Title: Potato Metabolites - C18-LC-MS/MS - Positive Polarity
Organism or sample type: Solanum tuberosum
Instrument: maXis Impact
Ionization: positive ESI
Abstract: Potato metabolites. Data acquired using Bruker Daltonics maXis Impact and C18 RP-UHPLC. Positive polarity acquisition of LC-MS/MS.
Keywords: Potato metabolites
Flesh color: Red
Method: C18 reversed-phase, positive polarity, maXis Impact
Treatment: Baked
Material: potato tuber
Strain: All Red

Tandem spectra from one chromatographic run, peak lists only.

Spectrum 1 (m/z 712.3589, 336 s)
    110.071	96
    120.081	48
    129.101	90
    157.096	45
    169.134	66
    173.128	120
    183.112	88
    201.122	146
    263.138	999
    264.140	213
    300.118	78
    329.142	63
    363.704	52
    377.702	82
    425.236	45
    434.243	46
    472.204	49
    543.306	70
    543.809	59
    552.826	55
    617.335	65
    618.346	42

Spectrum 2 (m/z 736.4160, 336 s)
    86.098	476
    87.057	306
    129.102	529
    136.073	574
    159.080	245
    183.150	531
    189.125	319
    211.141	999
    399.253	310
    514.778	234
    528.778	381
    529.277	319
    537.288	929
    537.788	574
    577.316	285
    585.813	576
    586.314	404
    628.355	251
    628.853	321
    656.364	455
    732.407	408
    734.367	264

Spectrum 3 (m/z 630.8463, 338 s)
    86.098	307
    120.081	867
    129.102	549
    166.086	999
    183.149	206
    185.164	525
    197.126	156
    201.121	362
    207.111	242
    211.143	164
    213.160	181
    229.118	196
    235.107	175
    253.118	768
    254.119	158
    325.220	183
    326.170	577
    341.141	169
    358.172	193
    440.211	164
    448.245	197
    570.319	261

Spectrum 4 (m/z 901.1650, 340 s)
    136.075	89
    138.056	90
    185.164	617
    199.106	206
    213.159	999
    214.162	174
    227.103	466
    228.105	90
    326.171	165
    326.243	173
    439.256	93
    764.948	133
    765.454	127
    792.417	340
    792.749	346
    793.086	248
    793.415	215
    830.108	147
    830.444	201
    830.776	158
    886.499	93
    901.165	331

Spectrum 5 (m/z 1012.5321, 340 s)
    129.102	144
    204.086	165
    244.092	163
    326.170	528
    343.154	171
    358.132	154
    425.236	320
    440.210	205
    457.201	512
    524.305	166
    556.334	714
    557.335	254
    650.297	192
    668.325	158
    763.376	155
    765.350	173
    782.365	433
    783.376	152
    881.432	360
    882.442	291
    1010.459	240
    1012.531	999

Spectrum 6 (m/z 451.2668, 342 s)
    85.030	47
    97.029	40
    114.092	38
    124.111	33
    126.127	40
    129.054	71
    157.100	43
    159.117	44
    253.196	136
    254.197	38
    271.204	142
    396.326	95
    397.326	41
    414.336	999
    415.338	324
    416.341	73

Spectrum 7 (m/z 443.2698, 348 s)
    85.030	51
    129.054	45
    398.341	999
    399.343	315
    400.347	37

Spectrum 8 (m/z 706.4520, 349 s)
    704.440	10
    706.452	999

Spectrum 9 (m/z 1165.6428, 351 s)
    852.509	999
    853.512	488
    854.516	148
    855.515	33

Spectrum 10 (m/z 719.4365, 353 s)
    86.097	401
    141.100	275
    169.097	408
    187.143	367
    188.149	162
    215.140	286
    229.117	166
    245.184	322
    252.134	999
    270.145	500
    287.096	184
    365.217	150
    372.186	157
    383.228	164
    400.180	293
    412.290	188
    485.267	196
    514.321	404
    588.341	234
    588.842	175
    597.342	162
    698.382	165

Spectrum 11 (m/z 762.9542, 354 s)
    86.097	258
    141.102	178
    169.096	416
    173.128	740
    187.144	429
    201.122	269
    215.139	261
    245.185	408
    252.133	999
    253.136	158
    270.144	622
    355.231	129
    365.217	202
    383.228	204
    412.291	183
    514.322	514
    515.326	195
    631.857	255
    632.358	167
    640.861	202
    641.363	135
    696.436	128

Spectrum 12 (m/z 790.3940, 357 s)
    110.072	453
    120.081	308
    166.085	156
    173.127	263
    201.123	139
    217.133	706
    245.129	999
    246.133	189
    253.092	149
    265.153	306
    338.181	257
    344.195	488
    368.119	149
    509.274	609
    510.281	153
    528.241	129
    651.811	131
    658.316	204
    690.336	125
    707.855	291
    708.354	258
    790.394	382

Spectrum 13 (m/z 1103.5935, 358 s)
    129.102	56
    163.069	20
    175.087	20
    186.126	39
    197.128	55
    203.089	26
    204.085	59
    204.112	21
    287.172	32
    310.212	21
    371.154	25
    398.204	23
    425.236	48
    426.232	21
    428.251	20
    543.279	24
    567.365	23
    866.469	30
    943.019	21
    1038.548	32
    1089.103	20
    1103.594	999

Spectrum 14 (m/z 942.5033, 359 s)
    120.081	128
    129.102	382
    173.128	254
    201.122	248
    218.149	357
    230.076	99
    233.161	54
    242.185	75
    245.128	129
    315.164	53
    331.234	79
    344.196	143
    478.300	105
    491.264	117
    577.370	59
    703.346	75
    703.858	57
    802.354	61
    821.492	141
    822.498	69
    841.942	66
    942.502	999

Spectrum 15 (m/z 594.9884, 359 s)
    86.098	196
    120.081	766
    129.102	982
    201.123	190
    214.114	188
    217.131	684
    218.147	650
    219.148	487
    230.075	191
    242.189	178
    245.128	999
    246.130	312
    247.142	650
    329.144	185
    344.195	663
    345.195	201
    394.213	177
    411.251	273
    463.270	233
    478.298	187
    491.264	336
    577.361	286

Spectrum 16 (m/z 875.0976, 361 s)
    120.083	342
    136.073	371
    148.060	475
    169.060	487
    241.082	599
    259.092	999
    298.101	456
    388.134	381
    412.261	429
    444.170	638
    493.250	369
    591.218	437
    696.333	550
    696.832	432
    697.342	373
    704.304	415
    761.847	686
    762.348	485
    818.393	614
    818.889	344
    867.929	534
    871.511	364

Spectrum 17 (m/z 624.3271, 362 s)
    120.081	41
    129.102	120
    173.128	186
    201.123	57
    217.133	104
    218.146	58
    219.150	30
    245.128	134
    247.144	34
    344.195	83
    393.967	37
    455.985	35
    475.993	42
    477.987	62
    491.263	52
    540.006	149
    558.016	46
    622.029	999

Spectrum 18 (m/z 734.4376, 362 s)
    86.099	263
    120.082	230
    129.102	299
    136.075	190
    173.056	160
    183.148	593
    184.149	170
    185.085	173
    201.118	187
    208.106	162
    211.146	333
    212.100	170
    217.134	433
    235.108	261
    245.128	423
    265.152	304
    295.181	233
    340.198	214
    362.206	368
    564.313	173
    726.425	190
    734.433	999

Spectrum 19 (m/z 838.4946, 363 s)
    129.101	30
    145.049	12
    145.098	12
    148.066	12
    183.153	17
    187.109	12
    201.091	14
    207.111	14
    211.142	12
    213.156	12
    245.127	14
    297.178	11
    300.150	12
    314.169	12
    324.235	11
    354.163	12
    454.264	12
    634.304	12
    664.346	12
    709.404	13
    720.906	12
    838.494	999

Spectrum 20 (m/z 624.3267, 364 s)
    129.102	34
    173.128	68
    217.133	39
    245.127	53
    344.194	30
    393.969	39
    455.987	48
    477.988	62
    540.006	152
    558.017	60
    622.029	999

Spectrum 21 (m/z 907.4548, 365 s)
    186.086	296
    260.195	392
    261.090	304
    301.112	275
    487.322	342
    530.233	295
    539.237	299
    574.759	295
    631.777	538
    632.279	324
    673.386	999
    674.387	467
    697.301	369
    761.819	505
    762.319	485
    772.455	749
    773.462	317
    818.357	333
    818.861	313
    874.902	280
    900.512	599
    901.518	275

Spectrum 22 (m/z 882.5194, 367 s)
    116.071	23
    120.079	56
    129.099	45
    136.078	51
    187.148	36
    197.129	27
    200.135	29
    213.160	29
    215.136	40
    217.129	49
    245.125	40
    253.187	29
    263.137	27
    271.059	58
    469.228	25
    542.284	26
    667.259	24
    785.875	24
    866.486	23
    880.019	24
    880.513	68
    882.521	999

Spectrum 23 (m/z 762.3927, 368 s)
    86.098	178
    120.081	110
    147.113	145
    157.133	999
    158.137	115
    185.127	560
    217.133	279
    219.148	92
    227.066	85
    243.133	98
    245.128	464
    246.180	124
    342.093	127
    344.196	270
    360.103	139
    393.248	228
    439.145	84
    491.264	144
    492.315	86
    544.227	101
    736.437	297
    737.438	153

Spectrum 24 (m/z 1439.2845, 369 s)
    116.072	395
    126.060	192
    128.106	186
    185.088	206
    187.144	240
    204.084	245
    217.129	203
    428.220	195
    512.338	195
    653.818	206
    1062.501	265
    1186.610	186
    1319.926	209
    1348.296	203
    1367.910	186
    1424.355	245
    1427.310	203
    1427.639	257
    1433.277	203
    1433.631	299
    1434.001	192
    1439.281	999

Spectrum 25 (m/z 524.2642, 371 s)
    86.098	95
    101.072	104
    120.081	999
    121.086	67
    129.103	232
    149.057	87
    166.085	416
    173.128	743
    174.133	110
    201.121	174
    202.079	85
    217.133	274
    230.077	157
    240.132	77
    244.126	81
    245.127	185
    258.148	69
    265.153	80
    341.182	67
    359.121	151
    461.214	70
    488.199	73

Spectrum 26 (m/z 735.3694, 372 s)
    84.084	262
    166.084	414
    214.117	368
    217.131	999
    245.128	864
    246.134	267
    263.099	284
    265.154	448
    316.203	181
    329.148	224
    344.198	395
    373.172	190
    458.190	337
    459.219	214
    471.230	169
    481.230	238
    504.273	322
    509.273	339
    529.756	188
    530.258	250
    701.301	327
    702.313	190

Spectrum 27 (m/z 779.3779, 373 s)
    120.080	282
    129.103	125
    136.075	84
    166.086	228
    173.127	951
    201.122	270
    217.133	856
    218.135	142
    219.148	205
    245.127	999
    246.131	189
    247.141	133
    265.153	454
    316.202	109
    344.195	413
    345.200	101
    509.276	511
    510.277	206
    573.769	128
    574.269	84
    589.206	123
    674.293	86

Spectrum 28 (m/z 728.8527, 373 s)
    86.098	168
    120.080	308
    129.101	199
    166.086	406
    169.098	134
    187.110	128
    215.101	158
    217.132	999
    218.137	141
    219.148	210
    245.127	899
    246.130	255
    247.141	209
    263.104	150
    265.153	450
    266.157	119
    344.194	345
    345.203	111
    359.151	128
    509.270	406
    510.278	111
    688.278	196

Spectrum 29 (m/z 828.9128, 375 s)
    120.081	186
    129.102	85
    166.086	135
    173.126	221
    183.111	114
    201.124	300
    217.133	682
    218.137	102
    219.149	101
    245.128	999
    246.130	265
    247.143	114
    265.154	453
    266.158	84
    282.181	88
    316.202	103
    344.196	637
    345.197	154
    509.276	600
    510.278	163
    623.304	135
    623.805	129

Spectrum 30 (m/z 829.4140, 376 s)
    86.101	113
    120.083	326
    166.089	140
    173.127	348
    183.113	117
    201.123	346
    217.131	709
    218.141	123
    219.148	114
    245.127	999
    246.131	140
    265.153	268
    282.179	123
    344.198	386
    509.273	472
    510.280	129
    530.253	110
    623.301	156
    645.287	102
    696.831	109
    747.378	127
    789.348	116

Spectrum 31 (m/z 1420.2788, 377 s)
    116.071	234
    129.102	104
    263.139	169
    360.188	113
    366.135	112
    1063.506	106
    1196.677	133
    1229.279	130
    1338.873	103
    1342.455	104
    1382.020	107
    1382.292	135
    1382.568	109
    1410.955	107
    1413.931	103
    1414.278	106
    1414.597	139
    1414.651	192
    1414.757	138
    1415.503	135
    1416.622	107
    1420.281	999

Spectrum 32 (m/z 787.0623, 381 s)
    120.081	667
    129.102	202
    136.075	300
    166.084	701
    167.089	142
    173.130	161
    186.126	114
    217.133	999
    218.137	181
    233.161	131
    245.128	891
    246.132	216
    247.143	121
    263.107	119
    265.153	557
    266.155	124
    316.202	116
    344.196	301
    359.159	122
    509.276	430
    510.276	147
    589.277	138

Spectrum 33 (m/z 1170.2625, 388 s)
    147.114	255
    211.107	286
    228.134	484
    260.195	282
    357.177	291
    471.210	203
    487.320	234
    542.257	381
    616.363	232
    673.386	999
    674.387	214
    772.456	336
    900.514	537
    901.518	296
    999.583	678
    1000.591	292
    1112.666	363
    1113.668	311
    1140.005	262
    1162.906	185
    1168.258	329
    1168.595	646

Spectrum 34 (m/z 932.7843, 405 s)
    104.053	491
    213.155	330
    225.096	245
    228.132	248
    242.117	315
    260.195	511
    261.088	377
    272.113	243
    343.161	325
    373.279	245
    375.134	253
    490.220	617
    493.789	290
    660.393	999
    661.399	307
    759.458	374
    760.460	362
    793.278	260
    848.834	407
    849.322	280
    887.525	411
    888.535	357

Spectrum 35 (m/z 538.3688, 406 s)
    79.056	157
    87.049	155
    102.067	329
    109.079	126
    115.090	124
    119.050	170
    123.116	345
    124.080	530
    130.051	135
    131.091	177
    133.084	246
    146.094	451
    169.112	157
    175.133	142
    177.113	312
    188.097	166
    195.141	177
    298.200	144
    338.231	999
    339.231	177
    341.172	131
    428.193	124

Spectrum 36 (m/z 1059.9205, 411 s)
    86.064	159
    86.101	137
    120.078	199
    136.073	242
    171.113	152
    183.149	233
    204.084	166
    211.145	188
    225.161	137
    227.098	307
    227.126	148
    229.123	132
    239.175	148
    270.179	186
    271.183	143
    1017.235	179
    1021.904	152
    1022.240	130
    1026.987	157
    1051.575	137
    1053.909	215
    1059.916	999

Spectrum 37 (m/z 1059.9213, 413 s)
    116.071	339
    168.066	178
    183.147	205
    199.105	229
    204.138	181
    211.143	455
    212.102	219
    227.101	246
    270.183	178
    507.235	284
    537.304	226
    741.098	239
    788.514	209
    857.116	298
    942.849	202
    989.891	202
    1008.913	181
    1023.027	202
    1048.173	178
    1049.976	181
    1055.591	219
    1059.924	999

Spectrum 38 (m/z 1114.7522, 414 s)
    86.098	262
    116.070	999
    117.090	99
    120.085	151
    136.078	134
    143.117	155
    187.141	138
    203.114	94
    213.103	97
    229.156	421
    341.179	94
    662.405	102
    759.455	97
    1041.476	99
    1050.487	102
    1085.547	136
    1099.540	123
    1107.516	107
    1110.995	96
    1112.315	110
    1112.857	108
    1114.764	418

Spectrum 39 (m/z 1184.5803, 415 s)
    147.113	405
    228.132	585
    260.194	592
    261.089	383
    288.117	294
    373.282	497
    474.323	313
    542.259	528
    638.315	322
    655.339	830
    656.350	348
    660.392	981
    661.392	473
    756.385	521
    759.464	460
    870.495	289
    887.511	949
    888.523	368
    986.577	999
    987.591	644
    988.596	375
    1099.681	386

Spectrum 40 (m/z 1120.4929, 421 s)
    86.026	102
    86.098	227
    116.070	999
    120.079	411
    136.077	235
    143.118	101
    160.085	102
    177.107	99
    187.143	104
    215.139	102
    227.173	105
    229.154	537
    255.131	104
    419.229	99
    1084.484	135
    1085.486	121
    1087.586	105
    1116.450	110
    1117.055	111
    1117.566	111
    1118.218	138
    1120.484	438

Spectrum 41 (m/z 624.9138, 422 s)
    331.953	36
    393.967	43
    455.984	31
    477.990	70
    540.004	153
    541.005	42
    558.016	64
    622.028	999
    623.030	339

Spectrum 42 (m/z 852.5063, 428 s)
    84.077	80
    116.069	83
    117.103	94
    120.083	80
    134.027	81
    171.109	91
    183.134	113
    185.097	99
    185.922	84
    187.139	118
    199.101	88
    235.178	83
    252.169	91
    395.885	105
    599.951	81
    643.338	81
    757.036	89
    817.160	92
    849.149	81
    850.490	94
    850.786	108
    852.507	999

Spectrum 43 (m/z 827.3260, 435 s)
    101.057	64
    102.059	73
    116.072	124
    120.081	176
    121.086	61
    129.101	84
    130.066	60
    136.075	70
    177.104	108
    177.146	71
    187.142	75
    192.108	67
    204.067	59
    216.103	63
    216.143	63
    234.139	68
    425.156	999
    426.160	264
    426.208	62
    427.160	138
    645.007	72
    683.911	90

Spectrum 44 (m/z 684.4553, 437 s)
    89.060	122
    101.049	107
    110.073	99
    115.045	87
    129.102	223
    131.090	85
    133.085	160
    136.077	107
    145.073	84
    146.103	77
    157.098	105
    199.177	82
    259.154	81
    301.116	81
    419.225	79
    425.169	94
    521.752	94
    540.012	211
    558.019	93
    571.823	79
    622.028	999
    623.027	240

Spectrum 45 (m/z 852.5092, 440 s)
    116.072	82
    129.067	123
    129.104	108
    136.078	97
    156.078	86
    171.113	134
    175.088	93
    187.119	112
    259.164	106
    269.142	86
    279.901	91
    382.189	90
    512.024	102
    562.466	91
    654.374	91
    705.840	93
    763.374	117
    777.625	90
    808.937	93
    849.822	95
    850.485	119
    852.508	999

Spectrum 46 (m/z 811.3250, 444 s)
    409.163	230
    410.170	42
    425.135	999
    425.206	32
    426.141	304
    427.135	145

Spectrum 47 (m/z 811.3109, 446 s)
    409.162	101
    425.135	999
    426.139	281
    427.136	126

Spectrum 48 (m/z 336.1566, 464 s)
    106.896	82
    111.931	89
    123.115	297
    124.111	820
    125.120	95
    136.051	999
    136.083	75
    137.052	95
    138.052	255
    139.014	98
    140.147	104
    141.130	95
    149.071	87
    161.988	80
    162.063	209
    172.911	76
    215.940	80
    220.135	78
    224.023	106
    242.140	115
    316.153	91
    336.155	107

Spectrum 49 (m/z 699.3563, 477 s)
    87.047	99
    87.061	80
    124.079	81
    127.084	78
    129.102	204
    130.108	70
    132.091	80
    132.958	78
    136.067	77
    141.066	98
    149.130	67
    166.080	67
    184.115	115
    216.106	69
    282.836	86
    334.142	73
    365.111	84
    421.120	73
    428.019	70
    537.305	170
    697.497	95
    699.356	999

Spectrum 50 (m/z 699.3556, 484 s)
    98.991	76
    102.067	99
    104.104	66
    125.035	54
    136.075	109
    155.021	56
    156.078	50
    165.113	53
    171.107	61
    173.093	68
    185.042	78
    200.139	82
    203.102	55
    261.210	51
    409.168	67
    537.303	153
    565.285	60
    578.322	63
    623.022	62
    624.316	53
    697.345	79
    699.355	999

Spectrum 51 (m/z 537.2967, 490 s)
    104.108	333
    110.079	142
    119.085	157
    120.086	157
    125.004	132
    133.108	186
    136.074	152
    143.090	107
    167.083	122
    176.995	119
    212.045	112
    278.171	124
    289.141	109
    307.952	112
    317.179	124
    334.153	142
    335.263	194
    357.238	112
    370.167	117
    441.234	114
    481.237	999
    482.249	139

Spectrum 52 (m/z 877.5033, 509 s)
    104.107	150
    113.112	93
    129.108	70
    175.120	52
    183.073	55
    184.074	52
    200.107	52
    217.137	62
    299.717	57
    337.305	63
    391.963	54
    483.245	113
    484.257	54
    504.275	51
    520.365	88
    537.321	54
    542.322	85
    567.784	51
    632.346	56
    825.961	67
    846.805	51
    877.504	999

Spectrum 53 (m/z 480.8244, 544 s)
    89.063	999
    111.043	438
    117.092	752
    131.067	476
    133.087	590
    134.052	580
    134.084	771
    177.109	419
    195.117	428
    233.024	390
    277.100	409
    303.174	599
    321.143	523
    323.882	428
    347.184	609
    347.214	580
    365.157	485
    365.891	400
    389.223	485
    405.037	390
    454.539	447
    475.344	428

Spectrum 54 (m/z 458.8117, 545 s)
    89.062	860
    129.101	544
    133.080	771
    141.958	594
    155.088	531
    217.040	519
    223.048	506
    227.107	557
    238.898	557
    243.154	519
    259.115	619
    260.923	658
    264.113	708
    265.128	557
    277.137	569
    278.940	531
    281.036	493
    293.113	506
    303.173	809
    343.865	531
    347.203	999
    378.778	557

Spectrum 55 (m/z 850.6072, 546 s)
    85.104	134
    89.060	270
    99.120	129
    103.075	134
    133.085	752
    134.088	284
    134.972	115
    173.117	125
    177.111	695
    199.205	159
    200.207	113
    219.123	108
    221.143	168
    243.227	233
    353.225	120
    397.235	131
    592.339	148
    635.369	288
    679.192	111
    741.720	125
    833.593	187
    850.611	999

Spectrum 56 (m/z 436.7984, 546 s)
    84.084	999
    103.077	540
    105.068	586
    148.046	459
    154.974	494
    155.009	861
    165.079	597
    171.059	563
    174.095	459
    207.049	459
    213.109	471
    215.035	505
    222.018	654
    223.101	494
    257.999	448
    303.175	746
    304.169	471
    339.297	517
    347.173	608
    349.143	632
    414.252	907
    435.259	471

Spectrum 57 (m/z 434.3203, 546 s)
    84.093	856
    101.069	799
    129.101	842
    133.090	828
    136.074	999
    180.184	571
    184.979	542
    186.103	557
    204.997	842
    214.007	571
    216.876	685
    233.152	557
    253.130	542
    270.187	585
    270.949	571
    297.936	657
    303.179	571
    313.028	628
    317.023	599
    317.214	628
    326.704	714
    346.196	585

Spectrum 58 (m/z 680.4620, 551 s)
    121.107	32
    130.108	36
    133.092	39
    147.102	43
    149.951	33
    157.138	32
    235.136	31
    246.056	32
    307.024	36
    310.939	32
    342.930	32
    366.184	32
    395.864	44
    490.946	53
    511.768	37
    611.840	38
    622.028	418
    623.033	54
    657.440	49
    659.420	54
    664.832	35
    680.461	999

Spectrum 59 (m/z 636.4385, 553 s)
    84.086	174
    119.045	124
    135.081	127
    140.903	130
    158.963	133
    177.104	184
    188.858	209
    191.048	124
    214.910	121
    231.098	133
    292.117	124
    297.130	121
    299.132	114
    299.297	114
    303.179	178
    333.038	117
    340.207	174
    366.283	117
    445.848	117
    515.332	121
    633.696	124
    636.435	999

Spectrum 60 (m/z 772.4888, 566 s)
    91.052	79
    102.065	85
    103.080	157
    146.095	141
    150.083	101
    177.125	128
    221.000	81
    229.104	112
    273.113	90
    292.022	130
    309.933	90
    314.003	110
    368.749	81
    501.091	97
    507.275	115
    548.799	81
    594.175	79
    684.920	117
    722.759	117
    760.059	81
    769.017	119
    772.488	999
